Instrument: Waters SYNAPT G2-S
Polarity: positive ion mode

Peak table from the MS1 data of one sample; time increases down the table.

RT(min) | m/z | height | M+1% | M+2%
1.20 | 221.079 | 3.1e2 | - | -
1.20 | 205.103 | 2.6e2 | - | -
1.20 | 768.120 | 1.8e2 | - | -
1.20 | 231.036 | 2.5e2 | - | -
1.20 | 155.050 | 2.1e2 | - | -
1.20 | 197.129 | 1.8e2 | - | -
1.20 | 348.069 | 1.6e2 | - | -
1.21 | 303.082 | 1.8e2 | - | -
1.21 | 313.040 | 1.2e2 | - | -
1.21 | 121.028 | 1.1e2 | - | -
1.21 | 297.067 | 1.5e2 | - | -
1.21 | 301.073 | 1.5e2 | - | -
1.21 | 122.061 | 1.1e2 | - | -
1.22 | 139.075 | 2.9e2 | - | -
1.22 | 213.092 | 1.5e2 | - | -
1.22 | 205.103 | 2.6e2 | - | -
1.22 | 112.981 | 3.2e2 | - | -
1.23 | 157.044 | 3.2e2 | - | -
1.23 | 189.024 | 2.6e2 | - | -
1.23 | 164.004 | 1.6e2 | - | -
1.23 | 177.128 | 2.2e2 | - | -
1.24 | 182.190 | 1.5e2 | - | -
1.24 | 80.032 | 1.2e2 | - | -
1.24 | 413.264 | 7.6e1 | - | -
1.24 | 159.059 | 1.2e2 | - | -
1.24 | 139.075 | 8.7e1 | - | -
1.24 | 157.042 | 2.0e2 | - | -
1.25 | 122.995 | 1.8e2 | - | -
1.25 | 147.012 | 9.8e1 | - | -
1.25 | 171.150 | 2.4e2 | - | -
1.25 | 183.115 | 2.1e2 | - | -
1.25 | 197.127 | 8.9e1 | - | -
1.26 | 149.025 | 2.9e2 | - | -
1.26 | 150.113 | 2.7e2 | - | -
1.26 | 231.034 | 2.6e2 | - | -
1.26 | 189.024 | 1.0e2 | - | -
1.26 | 434.042 | 9.3e1 | - | -
1.26 | 429.040 | 7.6e1 | - | -
1.26 | 508.003 | 1.8e2 | - | -
1.27 | 187.127 | 2.0e2 | - | -
